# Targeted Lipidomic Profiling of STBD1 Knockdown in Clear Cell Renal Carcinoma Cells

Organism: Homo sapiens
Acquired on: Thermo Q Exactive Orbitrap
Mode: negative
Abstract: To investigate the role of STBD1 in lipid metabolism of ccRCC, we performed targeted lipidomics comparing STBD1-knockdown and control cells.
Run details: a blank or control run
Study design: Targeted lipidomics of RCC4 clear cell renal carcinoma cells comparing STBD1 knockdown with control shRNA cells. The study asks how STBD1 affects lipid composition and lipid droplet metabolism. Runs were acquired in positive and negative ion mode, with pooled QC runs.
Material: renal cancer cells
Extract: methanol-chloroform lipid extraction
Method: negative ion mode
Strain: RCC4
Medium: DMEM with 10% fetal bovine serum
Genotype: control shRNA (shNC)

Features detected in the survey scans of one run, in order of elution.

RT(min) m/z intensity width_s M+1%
9.10 378.9185 4.2e4 16 -
9.10 315.2542 3.3e4 24 -
9.10 306.9193 2.8e4 8 -
9.10 815.5962 2.6e4 10 -
9.10 229.9203 2.5e4 19 -
9.10 341.2699 2.5e4 21 -
9.10 227.0923 2.3e4 19 -
9.12 830.5525 1.1e5 15 40
9.12 316.9480 9.5e4 26 -
9.12 880.5686 8.8e4 8 -
9.12 826.5629 6.7e4 8 -
9.12 491.3597 5.0e4 19 -
9.12 594.5110 4.6e4 6 -
9.12 452.9228 4.5e4 24 -
9.12 217.8651 2.8e4 6 -
9.12 492.3619 2.8e4 18 -
9.12 204.9399 2.6e4 19 -
9.12 514.8934 1.9e4 19 -
9.15 913.5140 1.4e5 7 33
9.15 786.5667 9.3e4 15 -
9.15 767.5094 7.2e4 7 -
9.15 763.5992 6.3e4 11 -
9.15 213.1493 2.7e4 21 -
9.15 854.5529 2.6e4 10 -
9.15 446.9058 2.6e4 13 -
9.18 1067.5275 1.3e5 10 57
9.18 201.1128 8.8e4 257 -
9.18 906.5838 6.3e4 10 -
9.18 702.5431 4.2e4 10 -
9.18 898.5414 4.0e4 18 -
9.18 1016.5328 2.8e4 8 -
9.18 255.1965 2.6e4 21 -
9.18 966.5287 2.3e4 7 -
9.21 921.5235 8.6e4 10 61
9.21 740.4858 8.6e4 10 45
9.21 994.4613 8.1e4 8 59
9.21 1135.5154 7.9e4 8 -
9.21 265.1478 5.7e4 24 -
9.21 339.2330 5.0e4 23 -
9.21 948.5491 4.9e4 13 -
9.21 238.8914 4.3e4 24 -
9.21 1061.5139 4.3e4 13 56
9.21 993.5296 4.2e4 18 66
9.21 989.5109 4.1e4 10 78
9.21 862.5594 3.8e4 13 -
9.21 367.2643 3.7e4 28 -
9.21 215.0922 3.1e4 19 -
9.21 299.2230 2.7e4 15 -
9.21 269.1550 2.7e4 16 -
9.21 312.2053 2.7e4 24 -
9.21 233.1544 2.5e4 13 -
9.21 228.1603 1.7e4 18 -
9.23 848.4585 7.7e4 8 -
9.23 219.8451 7.0e4 23 -
9.23 852.4714 5.9e4 8 -
9.23 916.4461 4.8e4 10 -
9.23 255.2329 4.7e4 21 -
9.23 920.4579 4.2e4 8 -
9.23 1062.4508 3.9e4 11 -
9.23 1015.5164 3.3e4 11 -
9.23 421.2268 2.6e4 15 -
9.23 241.1443 2.6e4 21 -
9.23 387.2391 2.3e4 21 -
9.26 752.5229 1.1e5 11 -
9.26 842.5915 1.1e5 18 -
9.26 834.5275 9.9e4 10 53
9.26 760.5280 9.1e4 6 -
9.26 764.5715 7.2e4 18 -
9.26 474.2860 6.2e4 26 -
9.26 946.5791 6.1e4 8 -
9.26 381.2801 4.0e4 23 -
9.26 295.2279 3.8e4 19 -
9.26 473.3060 3.5e4 15 -
9.26 283.2644 2.2e4 19 -
9.26 229.1806 2.1e4 13 -
9.26 227.1649 2.1e4 16 -
9.26 309.1713 2.0e4 8 -
9.26 377.2729 1.9e4 11 -
9.29 952.4912 1.4e5 10 76
9.29 806.4868 1.1e5 10 82
9.29 1020.4805 8.5e4 11 -
9.29 904.6082 4.0e4 8 -
9.29 648.4973 2.4e4 8 -
9.29 247.9823 1.9e4 11 -
9.29 294.9526 1.8e4 10 -
9.29 265.8509 1.7e4 6 -
9.31 843.5898 1.0e5 13 41
9.31 796.5120 6.8e4 8 -
9.31 874.4744 6.5e4 6 76
9.31 384.9356 5.7e4 23 -
9.31 946.4736 4.4e4 6 -
9.31 201.9403 1.8e4 11 -
9.34 957.5691 1.3e5 10 62
9.34 882.6151 7.4e4 10 -
9.34 842.5329 7.4e4 6 -
9.34 948.5936 7.3e4 8 55
9.34 911.5756 4.7e4 10 -
9.34 924.5565 4.4e4 6 -
9.34 310.9312 3.5e4 23 -
9.34 221.8421 3.5e4 21 -
9.34 910.5193 3.4e4 6 -
9.34 446.9060 2.9e4 6 -
9.34 275.8800 2.0e4 8 -
9.37 982.5233 1.1e5 8 61
9.37 762.5317 9.7e4 13 36
9.40 768.5324 1.4e5 8 -
9.40 718.5382 1.1e5 10 -
9.40 674.5123 9.5e4 10 54
9.42 930.5227 1.0e5 19 53
9.42 239.9028 8.5e4 31 -
9.42 243.1962 4.8e4 5 -
9.42 886.5152 4.6e4 11 -
9.42 210.9491 3.3e4 28 -
9.45 934.5336 1.4e5 15 41
9.45 1538.1400 1.2e5 8 -
9.45 864.5324 9.4e4 11 -
9.45 918.5553 7.6e4 15 82
9.45 1002.5203 7.0e4 16 -
9.48 1570.1013 1.0e5 10 101
9.48 1700.1299 6.4e4 13 144
9.48 221.0243 5.1e4 48 -
9.48 1077.5298 4.5e4 24 -
9.48 211.0971 3.2e4 47 -
9.50 201.1447 1.2e5 15 -
9.50 229.1442 8.4e4 21 -
9.50 213.1129 5.2e4 16 -
9.53 779.7624 6.7e4 11 -
9.53 285.2072 6.1e4 65 -
9.53 233.1028 4.8e4 55 -
9.53 211.1335 4.1e4 23 -
9.56 830.6754 1.4e5 8 -
9.56 1658.1558 9.4e4 13 147
9.56 671.3986 8.5e4 6 -
9.56 616.4309 8.1e4 6 -
9.56 624.5218 8.1e4 6 -
9.56 618.4292 7.0e4 6 -
9.56 922.5803 5.6e4 13 -
9.56 1070.5087 4.0e4 19 -
9.56 1727.1500 3.9e4 13 -
9.58 822.5646 1.4e5 15 -
9.58 271.1912 4.5e4 11 -
9.58 1003.5235 4.0e4 18 -
9.58 201.0764 3.8e4 31 -
9.58 215.1649 3.3e4 53 -
9.61 1616.1825 1.1e5 10 100
9.61 737.5317 8.1e4 6 -
9.61 1534.1217 6.7e4 5 83
9.61 960.5498 6.7e4 18 -
9.61 243.1601 6.6e4 210 -
9.61 857.8873 6.1e4 6 -
9.61 843.5363 5.6e4 23 -
9.61 339.2330 5.5e4 86 -
9.61 338.1975 5.1e4 24 -
9.61 1028.5351 5.0e4 10 69
9.61 858.9419 4.9e4 6 -
9.61 803.6202 4.9e4 5 -
9.64 700.5284 1.3e5 10 48
9.64 884.5038 1.2e5 6 -
9.64 956.5372 9.9e4 10 -
9.64 865.5893 5.1e4 15 47
9.64 1076.5257 4.9e4 13 -
9.64 253.4049 3.5e4 10 -
9.66 617.5827 1.1e5 7 -
9.66 776.5822 1.1e5 15 34
9.66 361.1637 8.8e4 11 -
9.66 823.5673 5.1e4 18 -
9.66 945.5716 3.9e4 13 -
9.66 377.2729 2.6e4 11 -
9.69 936.6632 5.5e4 6 -
9.69 801.5643 4.6e4 11 -
9.69 887.5695 3.5e4 6 -
9.69 227.0924 2.3e4 125 -
9.72 863.5355 5.0e4 16 -
9.72 310.9313 3.3e4 8 -
9.72 958.5367 3.1e4 6 -
9.72 230.9556 3.0e4 6 -
9.75 862.5980 6.7e4 8 44
9.75 860.5040 6.3e4 7 -
9.75 988.4732 6.0e4 10 -
9.75 793.5826 5.6e4 6 40
9.75 864.6345 5.5e4 8 38
9.75 754.5386 4.6e4 13 -
9.75 279.8567 2.4e4 8 -
9.77 774.4834 9.3e4 8 64
9.77 842.4676 6.7e4 15 -
9.77 1502.1173 5.7e4 13 68
9.77 846.4807 5.0e4 6 -
9.77 845.6003 3.7e4 6 -
9.77 982.4565 3.1e4 8 -
9.77 1638.0924 3.1e4 10 -
9.77 1477.1072 2.4e4 8 -
9.77 243.1237 2.4e4 42 -
9.77 932.6373 2.3e4 10 -
9.80 1532.8811 1.2e5 6 107
9.80 824.4990 9.4e4 8 -
9.80 1484.0644 6.4e4 7 -
9.80 849.5853 6.4e4 8 -
9.80 241.1443 3.9e4 18 -
9.83 231.9314 1.2e5 88 -
9.83 1460.0729 5.9e4 8 -
